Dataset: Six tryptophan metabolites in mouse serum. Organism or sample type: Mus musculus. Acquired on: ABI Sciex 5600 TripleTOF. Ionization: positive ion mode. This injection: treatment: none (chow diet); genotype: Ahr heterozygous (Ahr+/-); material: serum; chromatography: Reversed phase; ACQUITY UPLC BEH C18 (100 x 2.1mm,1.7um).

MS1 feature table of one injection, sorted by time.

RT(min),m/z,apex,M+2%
14.25,546.3530,8.7e5,5
14.25,568.3357,1.1e5,-
14.29,454.2910,3.9e4,-
14.29,603.3968,1.6e3,-
14.29,124.9635,1.1e3,-
14.33,496.3379,2.4e6,5
14.33,991.6706,2.1e6,-
14.33,518.3199,8.5e4,-
14.33,524.2990,1.5e4,-
14.33,562.8331,1.3e4,-
14.33,525.2965,8.9e3,-
14.33,502.8044,8.3e3,-
14.33,478.3291,7.9e3,-
14.33,563.9004,7.2e3,-
14.33,297.1466,3.0e3,-
14.38,523.3556,3.6e4,-
14.38,276.6323,4.9e3,-
14.38,526.3060,2.5e3,-
14.42,801.6161,4.4e3,-
14.42,407.3444,4.3e3,-
14.42,611.9121,2.2e3,-
14.42,633.9278,2.1e3,-
14.42,627.9192,1.9e3,-
14.42,764.6044,1.4e3,-
14.42,790.5551,1.2e3,-
14.42,788.6777,1.2e3,-
14.46,400.7630,3.2e3,-
14.46,380.2498,1.4e3,-
14.46,352.7911,1.2e3,-
14.51,703.5720,8.5e4,9
14.51,547.3550,7.9e3,-
14.59,522.3529,1.2e6,-
14.59,523.3560,8.2e5,1
14.59,544.3355,9.8e4,-
14.59,480.3069,2.9e4,5
14.59,289.6406,1.0e4,-
14.59,280.6544,4.0e3,-
14.59,805.5093,2.6e3,-
14.59,469.1830,1.6e3,-
14.59,502.2900,1.4e3,-
14.59,288.6387,1.2e3,-
14.63,480.3408,1.0e4,-
14.63,590.5168,9.7e3,-
14.63,438.2970,8.9e3,-
14.63,290.6385,6.8e3,-
14.63,528.9828,4.0e3,-
14.63,640.9273,2.5e3,-
14.63,822.6335,1.6e3,-
14.63,654.4312,1.3e3,-
14.68,572.3687,8.2e3,-
14.68,504.3418,7.0e3,-
14.68,608.4594,4.7e3,-
14.68,641.9204,3.1e3,-
14.68,675.5403,2.9e3,-
14.68,706.5784,2.5e3,-
14.68,802.6176,2.0e3,-
14.68,352.2894,1.9e3,-
14.68,506.3573,1.8e3,-
14.68,828.5564,1.5e3,-
14.68,816.6881,1.5e3,-
14.68,695.4427,1.3e3,-
14.68,521.3452,1.2e3,-
14.68,380.7502,1.1e3,-
14.68,662.9448,1.1e3,-
14.68,408.3482,1.0e3,-
14.68,780.5588,1.0e3,-
14.68,523.8646,1.0e3,-
14.72,482.3580,4.8e4,-
14.72,343.2849,2.6e4,-
14.72,401.7616,1.8e3,-
14.76,725.5530,1.2e4,10
14.76,401.2653,1.8e3,-
14.76,284.2943,1.5e3,-
14.76,371.2628,1.3e3,-
14.76,502.4962,1.1e3,-
14.81,580.3581,1.5e3,-
14.81,716.4536,1.1e3,-
14.94,548.3695,1.0e5,-
14.94,570.3517,1.4e4,-
14.94,464.3121,5.9e3,18
14.94,349.2732,1.3e3,-
14.98,510.3538,3.1e5,5
14.98,532.3357,4.2e4,-
14.98,508.3744,3.5e4,-
14.98,530.3565,5.5e3,-
14.98,594.3764,5.4e3,-
14.98,468.3083,3.8e3,-
14.98,283.6415,3.2e3,-
14.98,599.3879,2.0e3,-
14.98,816.6921,1.1e3,-
15.02,590.3806,8.8e3,-
15.02,719.5646,1.2e3,-
15.02,669.9506,1.2e3,-
15.02,720.5675,1.1e3,-
15.07,834.5946,9.5e3,-
15.07,835.6610,4.4e3,-
15.07,784.5791,2.5e3,-
15.07,773.6208,1.8e3,-
15.07,837.6143,1.5e3,-
15.07,771.6080,1.3e3,-
15.07,902.5359,1.3e3,-
15.07,878.5359,1.2e3,-
15.07,809.6462,1.1e3,-
15.07,824.6120,1.0e3,-
15.11,283.2626,2.3e4,-
15.11,810.5950,1.0e4,-
15.11,380.2088,3.6e3,52
15.11,509.2773,1.5e3,-
15.11,339.1823,1.4e3,62
15.11,247.2408,1.1e3,-
15.15,788.6137,6.4e4,12
15.15,812.6132,5.4e4,-
15.15,813.6739,4.5e4,-
15.15,265.2520,8.0e3,-
15.15,801.6164,3.4e3,-
15.20,836.6091,3.2e3,-
15.20,822.5931,1.6e3,-
15.20,423.2501,1.6e3,-
15.24,536.3693,1.4e4,6
15.24,558.3501,1.9e3,-
15.28,666.4324,4.2e3,-
15.33,674.4370,2.0e3,-
15.45,524.3692,3.2e5,7
15.45,546.3513,5.4e4,-
15.45,482.3222,7.7e3,-
15.45,290.6476,2.8e3,-
15.45,281.6628,2.3e3,-
15.50,311.1626,2.7e3,-
15.50,531.0118,2.1e3,-
15.50,646.2801,1.7e3,-
15.50,684.4538,1.2e3,-
15.50,592.6598,1.2e3,-
15.50,775.5990,1.1e3,-
15.50,660.3087,1.0e3,-
15.54,398.3396,7.4e3,-
15.54,677.4488,4.3e3,-
15.54,772.6160,3.5e3,-
15.54,836.6629,3.0e3,-
15.54,797.6189,2.9e3,-
15.54,435.3046,2.0e3,-
15.54,676.4476,1.6e3,-
15.54,391.3320,1.6e3,-
15.54,790.5608,1.5e3,-
15.54,839.6321,1.5e3,-
15.54,823.6333,1.5e3,-
15.54,719.5686,1.4e3,-
15.54,770.5959,1.3e3,-
15.54,808.5654,1.1e3,-
15.54,487.2952,1.1e3,-
15.54,904.5378,1.0e3,-
15.58,815.6323,2.6e3,-
15.58,533.3560,1.2e3,-
15.67,771.6070,1.3e3,-
15.71,532.3520,1.9e3,-
15.71,570.2789,1.0e3,-
15.76,550.3845,3.9e3,-
15.76,429.3168,1.9e3,-
15.84,482.3226,3.5e4,-
15.89,524.3689,1.9e6,-
15.89,525.3724,1.1e6,1
15.89,546.3514,1.0e5,4
15.89,552.3300,1.6e4,-
15.89,814.0103,1.2e4,-
15.89,553.3277,1.1e4,-
15.89,531.0107,9.9e3,-
15.89,522.7093,9.7e3,-
15.89,290.6477,7.2e3,-
15.89,592.6589,6.3e3,-
15.89,506.3582,4.8e3,-
15.89,543.3425,4.7e3,-
15.89,532.0255,3.5e3,-
15.89,291.6461,3.4e3,-
15.89,808.5289,3.1e3,-
15.89,593.7228,3.0e3,-
15.89,816.5126,2.6e3,-
15.93,311.1620,5.0e3,-
15.93,281.6621,3.7e3,-
15.93,312.1615,2.3e3,-
15.93,292.1478,2.1e3,-
15.93,696.9818,1.3e3,-
15.97,800.6641,1.8e3,-
15.97,509.2770,1.5e3,-
15.97,760.5760,1.0e3,-
16.02,814.6204,6.6e3,-
16.02,806.5568,1.7e3,-
16.02,283.2636,1.3e3,-
16.06,704.5747,1.8e3,-
16.06,336.7794,1.3e3,-
16.06,691.5621,1.1e3,-
16.15,303.2318,1.7e4,-
16.19,550.3850,6.9e4,5
16.19,572.3664,7.2e3,-
16.19,508.3382,2.4e3,-
16.23,689.5569,6.5e3,-
16.23,336.2776,3.1e3,-
16.23,818.5538,2.1e3,-
16.32,355.2834,1.8e3,-
16.36,311.2937,2.0e3,-
16.40,279.2317,1.9e4,-
16.40,552.4011,4.3e3,-
16.40,335.1507,1.6e3,-
16.45,466.3282,4.4e3,-
16.45,508.3745,1.2e3,-
16.49,532.3540,1.5e3,-
16.53,510.3903,1.5e4,-
16.53,468.3433,4.1e3,-
16.62,650.4366,1.6e4,8
16.62,538.3845,6.9e3,9
16.62,672.4178,3.9e3,-
16.66,355.2840,2.1e4,-
16.66,377.2652,9.6e3,-
16.66,337.2733,5.6e3,-
16.66,263.2363,4.9e3,-
16.66,367.3359,1.2e3,-
16.71,808.5690,1.5e3,-
16.71,576.4014,1.2e3,-
16.79,754.5665,3.1e3,-
16.84,813.6713,4.6e4,-
16.84,367.1882,9.6e3,40
16.84,800.6127,7.2e3,-
16.84,326.1621,1.9e3,-
16.84,706.4617,1.4e3,-
16.88,443.3333,4.5e3,-
16.88,487.3587,2.1e3,-
16.92,359.3140,1.1e3,-
16.97,680.4827,4.7e3,-
16.97,702.4652,1.2e3,-
17.01,622.4053,2.4e3,-
17.05,538.3851,3.9e4,5
17.05,399.3086,3.9e3,-
17.05,560.3665,3.9e3,-
17.09,676.4517,1.3e3,-
17.14,256.2626,2.2e3,-
17.22,329.2470,1.4e5,3
17.22,311.2364,6.7e3,-
17.22,385.1660,5.8e3,38
17.22,826.5318,2.5e3,-
17.22,373.2113,1.8e3,-
17.22,305.2467,1.5e3,-
17.27,338.3408,8.2e3,6
17.27,835.5986,5.8e3,-
17.27,763.6009,4.8e3,-
17.27,801.6160,3.8e3,-
17.27,772.6156,3.1e3,-
17.27,385.3331,2.5e3,-
17.27,846.5471,1.9e3,-
17.27,824.6114,1.6e3,-
17.27,717.5598,1.4e3,-
17.27,435.8062,1.4e3,-
17.27,794.6009,1.2e3,-
17.27,826.6251,1.2e3,-
17.27,862.6270,1.2e3,-
17.27,309.1304,1.2e3,-
17.27,122.0957,1.1e3,-
17.27,124.9636,1.0e3,-
17.31,790.5595,2.0e3,-
17.31,399.3428,1.6e3,-
17.31,355.0689,1.0e3,-
17.35,255.2314,1.1e4,-
17.35,237.2206,6.6e3,-
17.35,706.4978,2.9e3,19
17.35,352.1773,2.5e3,-
17.35,219.2098,1.2e3,-
17.35,354.1734,1.0e3,-
17.40,580.4312,4.4e3,-
17.40,311.1508,1.0e3,-
17.48,804.5507,8.0e3,-
17.48,694.4622,2.1e3,-
17.53,342.2771,4.0e3,-
17.53,723.5378,1.3e3,-
17.57,701.5561,8.6e3,-
17.57,381.3505,2.4e3,-
17.57,548.2990,1.2e3,-
17.61,576.3301,7.5e3,10
17.61,531.2722,3.4e3,-
17.61,553.2544,3.2e3,-
17.61,269.2252,1.9e3,-
17.74,305.2471,3.8e4,-
17.74,287.2362,2.7e3,-
17.74,361.1667,2.3e3,-
17.74,464.3834,1.2e3,-
17.79,407.3448,3.5e3,-
17.87,552.4002,2.0e3,-
17.92,398.3397,8.0e3,-
17.92,705.4776,2.1e3,-
17.96,791.5240,4.6e3,-
17.96,812.5005,2.6e3,-
17.96,506.3581,2.0e3,-
18.00,606.4468,2.6e3,-
18.09,659.2835,3.0e3,-
18.09,637.3010,2.4e3,-
18.13,660.3043,2.9e3,-
18.13,878.5654,1.1e3,-
18.17,812.6136,8.9e4,-
18.17,788.6142,8.5e4,-
18.17,813.6656,6.4e4,-
18.17,281.2471,5.1e4,2
18.17,263.2365,3.1e4,-
18.17,814.6813,2.5e4,-
18.17,810.5951,2.4e4,-
18.17,834.5952,2.0e4,28
18.17,337.1669,1.1e4,42
18.17,790.6201,8.4e3,5
18.17,762.5976,8.3e3,-
18.17,835.6611,7.3e3,16
18.17,787.6651,4.1e3,-
18.17,245.2263,3.9e3,-
18.17,778.5345,3.4e3,-
18.17,796.6177,3.4e3,-
18.17,854.5655,3.4e3,29
18.17,815.6286,3.3e3,-
18.17,799.6647,2.9e3,-
18.17,822.5939,2.6e3,-
18.17,838.6270,2.6e3,-
18.17,784.5798,2.4e3,-
18.17,786.5992,2.2e3,-
18.17,876.5470,1.3e3,-
18.17,825.6125,1.3e3,-
18.17,800.5164,1.2e3,-
18.17,774.5613,1.1e3,-
18.17,543.4740,1.1e3,-
18.17,211.1683,1.0e3,-
18.22,331.2626,1.4e4,-
18.22,790.5621,2.5e3,-
18.22,407.8467,2.2e3,-
18.22,313.2732,1.8e3,-
18.22,755.5745,1.5e3,-
18.22,803.6044,1.5e3,-
18.22,802.6175,1.5e3,-
18.22,818.6007,1.5e3,-
18.22,436.3036,1.2e3,-
18.22,789.5467,1.2e3,-
18.22,830.5637,1.0e3,-
18.30,357.2989,1.8e3,-
18.39,457.3482,1.6e3,-
18.43,789.6172,5.9e4,-
18.43,678.4669,2.9e3,-
18.43,838.5169,1.5e3,-
18.48,816.5356,5.3e3,14
18.56,552.4008,2.4e4,4
18.56,574.3824,2.0e3,-
18.74,506.3588,1.7e3,-
18.78,780.5509,7.0e3,15
18.78,664.4522,1.5e3,-
18.86,813.6741,3.8e4,-
18.91,357.2992,1.6e4,4
18.91,339.2887,5.3e3,-
18.91,379.2810,3.4e3,-
18.91,265.2514,2.5e3,-
18.95,578.4163,2.7e3,-
18.95,729.5868,1.8e3,-
19.04,730.5352,3.1e3,16
19.04,429.3713,1.5e3,-
19.04,802.5329,1.3e3,-
19.04,704.4827,1.3e3,-
19.04,878.5641,1.2e3,-
19.04,413.7847,1.0e3,-
19.08,703.5719,1.6e3,19
19.08,621.3017,1.1e3,27
19.12,603.2909,1.2e3,-
